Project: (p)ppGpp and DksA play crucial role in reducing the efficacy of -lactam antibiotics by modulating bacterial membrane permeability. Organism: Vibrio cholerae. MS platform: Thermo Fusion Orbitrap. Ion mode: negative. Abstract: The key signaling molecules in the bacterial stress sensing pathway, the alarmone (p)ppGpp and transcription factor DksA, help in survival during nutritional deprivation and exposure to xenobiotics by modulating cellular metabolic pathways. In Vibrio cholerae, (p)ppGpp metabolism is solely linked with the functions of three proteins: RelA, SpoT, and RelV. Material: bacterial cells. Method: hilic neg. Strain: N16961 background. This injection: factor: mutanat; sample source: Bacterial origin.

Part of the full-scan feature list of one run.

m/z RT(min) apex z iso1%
92.0252 5.38 5.7e3 - -
187.0098 5.41 1.3e4 - -
174.8395 5.41 1.2e4 - -
198.8084 5.41 9.2e3 - -
331.1626 5.41 9.0e3 - -
261.8926 5.41 8.2e3 - -
187.8610 5.41 8.0e3 - -
470.5800 5.41 7.8e3 - -
170.9111 5.41 7.6e3 - -
762.3158 5.41 7.1e3 - -
219.8554 5.41 6.7e3 - -
94.9903 5.41 6.4e3 - -
176.9810 5.41 6.1e3 - -
153.0304 5.41 5.4e3 - -
102.9567 5.44 1.3e4 - -
253.0931 5.44 1.2e4 - -
120.9276 5.44 1.1e4 - -
388.6638 5.44 1.0e4 - -
271.2281 5.44 5.8e3 - -
267.1465 5.44 5.2e3 - -
158.1266 5.44 4.5e3 - -
187.1088 5.47 3.9e4 - -
500.6580 5.47 2.9e4 - -
232.9755 5.47 2.3e4 - -
128.9990 5.47 1.6e4 - -
216.0878 5.47 1.3e4 - -
187.0248 5.47 1.2e4 - -
315.1677 5.47 1.1e4 - -
404.1145 5.47 1.0e4 - -
728.1524 5.47 8.6e3 - -
628.4275 5.47 6.0e3 - -
214.0488 5.49 4.5e4 - -
146.0821 5.49 3.5e4 - -
190.0042 5.49 2.7e4 - -
200.0331 5.49 1.7e4 - -
345.1782 5.49 1.2e4 - -
198.0747 5.49 1.1e4 - -
314.8850 5.49 9.3e3 - -
240.9524 5.49 7.0e3 - -
188.9717 5.49 7.0e3 - -
356.7415 5.49 5.5e3 - -
169.8769 5.49 5.2e3 - -
196.0727 5.52 5.9e4 - -
127.0399 5.52 4.2e4 - -
499.6499 5.52 1.8e4 2 46
191.0561 5.52 1.1e4 - -
182.0571 5.52 6.2e3 - -
100.0038 5.52 5.5e3 - -
509.6630 5.55 2.7e4 2 61
242.0519 5.55 2.5e4 - -
247.0474 5.55 2.3e4 - -
320.9731 5.55 2.2e4 - -
360.1302 5.55 2.1e4 - -
508.6550 5.55 2.0e4 - -
392.9086 5.55 2.0e4 - -
71.0136 5.55 1.8e4 - -
239.0773 5.55 1.7e4 - -
163.0399 5.55 1.6e4 - -
394.9056 5.55 1.5e4 - -
468.8381 5.55 1.5e4 - -
255.9964 5.55 1.3e4 - -
330.8354 5.55 1.1e4 - -
157.0505 5.55 8.8e3 - -
134.0280 5.55 6.8e3 - -
238.0254 5.55 6.3e3 - -
159.9922 5.55 5.6e3 - -
660.3036 5.55 5.6e3 - -
118.0409 5.55 5.1e3 - -
202.9874 5.58 5.3e4 - -
253.9993 5.58 3.5e4 - -
161.0454 5.58 3.3e4 - -
143.0348 5.58 3.2e4 - -
278.0438 5.58 2.5e4 - -
213.1245 5.58 1.8e4 - -
225.0617 5.58 1.4e4 - -
327.9318 5.58 1.1e4 - -
304.8562 5.58 8.4e3 - -
329.9291 5.58 8.3e3 - -
280.8117 5.58 7.5e3 - -
380.8894 5.58 7.0e3 - -
213.0172 5.58 6.4e3 - -
230.9236 5.58 6.0e3 - -
306.8536 5.58 5.6e3 - -
401.8645 5.58 5.4e3 - -
172.1059 5.58 5.3e3 - -
203.1037 5.61 2.5e4 - -
212.0331 5.61 2.4e4 - -
244.0828 5.61 2.1e4 - -
403.8619 5.61 9.7e3 - -
221.8524 5.61 5.7e3 - -
236.9714 5.64 1.9e4 - -
282.8089 5.64 1.1e4 - -
256.1556 5.64 9.5e3 - -
127.0147 5.64 7.7e3 - -
196.0594 5.64 7.7e3 - -
198.0174 5.64 7.5e3 - -
516.2679 5.64 6.2e3 - -
382.1388 5.64 6.1e3 - -
352.9451 5.64 5.8e3 - -
284.8064 5.64 4.9e3 - -
